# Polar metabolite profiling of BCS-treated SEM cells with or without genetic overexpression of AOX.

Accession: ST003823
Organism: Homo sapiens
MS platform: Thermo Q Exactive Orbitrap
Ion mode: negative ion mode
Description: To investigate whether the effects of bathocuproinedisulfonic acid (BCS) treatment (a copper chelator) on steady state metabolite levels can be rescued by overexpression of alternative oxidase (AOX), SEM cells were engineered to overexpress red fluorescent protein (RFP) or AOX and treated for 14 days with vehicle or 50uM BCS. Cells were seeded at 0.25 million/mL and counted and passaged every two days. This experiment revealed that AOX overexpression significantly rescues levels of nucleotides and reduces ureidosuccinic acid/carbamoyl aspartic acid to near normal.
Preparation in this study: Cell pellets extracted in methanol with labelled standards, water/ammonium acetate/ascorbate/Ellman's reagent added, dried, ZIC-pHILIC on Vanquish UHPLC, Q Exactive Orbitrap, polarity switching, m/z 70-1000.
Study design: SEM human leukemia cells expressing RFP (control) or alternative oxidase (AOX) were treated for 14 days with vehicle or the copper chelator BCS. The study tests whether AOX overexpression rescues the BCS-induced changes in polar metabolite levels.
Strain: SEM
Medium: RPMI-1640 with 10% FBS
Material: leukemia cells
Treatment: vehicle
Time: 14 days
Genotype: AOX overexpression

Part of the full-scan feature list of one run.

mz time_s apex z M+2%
390.016 556 7.3e4 - -
176.090 557 6.4e5 - -
533.058 558 5.6e5 - -
349.042 560 3.0e5 - -
559.023 560 2.5e5 - -
550.060 561 1.3e5 - -
346.042 561 6.2e4 - -
536.076 561 5.7e4 - -
154.999 561 4.7e5 - -
571.053 561 4.0e5 - -
226.018 561 3.4e5 - -
371.065 561 2.9e5 - -
549.057 562 5.8e5 - -
551.069 562 1.5e5 - -
563.986 562 9.9e4 - -
358.996 562 9.4e4 - -
566.042 562 7.1e4 - -
131.046 563 9.9e5 - -
152.989 563 9.7e5 - -
128.007 563 3.5e5 - -
386.111 563 2.6e5 - -
80.965 564 6.3e5 - -
557.058 564 2.5e5 - -
321.047 564 2.3e5 - -
359.090 565 8.5e4 - -
182.009 566 1.2e6 - -
229.977 566 1.2e6 - -
188.056 566 4.9e5 - -
573.031 567 1.2e6 1 -
254.991 567 5.3e5 - -
201.021 567 5.2e5 - -
210.034 567 3.5e5 - -
389.034 567 2.6e5 - -
543.060 567 2.4e5 - -
487.201 567 1.8e5 - -
381.026 567 1.5e5 - -
529.085 567 1.2e5 - -
567.031 567 1.1e5 - -
277.056 569 5.7e5 - -
171.103 569 4.3e5 - -
392.036 569 2.5e5 - -
408.060 569 2.4e5 - -
95.014 569 2.2e5 - -
201.113 569 2.1e5 - -
374.054 569 2.1e5 - -
277.144 569 1.8e5 - -
461.074 569 1.6e5 1 -
230.979 569 1.5e5 - -
398.002 569 1.5e5 - -
345.060 569 1.4e5 - -
337.012 569 1.1e5 - -
265.020 569 1.1e5 - -
407.064 569 1.0e5 - -
595.011 569 1.0e5 - -
330.980 569 9.9e4 - -
315.012 569 9.7e4 - -
682.132 569 8.9e4 - -
299.044 569 8.7e4 - -
307.988 569 8.6e4 - -
542.063 569 7.4e4 - -
269.212 569 7.4e4 - -
278.002 569 7.3e4 - -
392.052 570 6.1e5 - -
227.202 570 3.3e5 1 -
339.959 570 1.3e5 - -
128.035 570 1.3e6 - -
396.999 570 8.8e5 - -
309.019 570 8.4e5 1 -
119.035 570 5.2e5 - -
129.056 570 2.9e5 - -
361.022 570 2.8e5 - -
145.051 570 2.5e5 - -
136.040 570 2.5e5 - -
149.046 570 2.4e5 - -
278.998 570 2.4e5 - -
185.082 570 2.4e5 - -
171.066 570 2.1e5 - -
336.020 570 1.9e5 - -
208.986 570 1.6e5 - -
327.033 570 1.4e5 - -
133.087 570 1.3e5 - -
353.009 570 1.2e5 - -
596.015 570 8.5e4 - -
225.149 570 8.0e4 - -
262.018 570 7.9e4 - -
243.062 570 7.8e4 - -
544.062 570 7.5e4 - -
370.060 570 7.4e4 - -
275.013 570 7.4e4 - -
94.030 570 7.1e4 - -
418.980 570 6.6e4 - -
295.885 570 6.4e4 - -
365.056 570 5.7e4 - -
505.063 570 5.7e4 - -
425.038 571 7.4e4 - -
390.036 572 4.4e5 - -
305.051 572 4.1e5 - -
88.004 572 3.0e5 - -
116.983 572 1.5e5 - -
407.043 572 1.3e5 - -
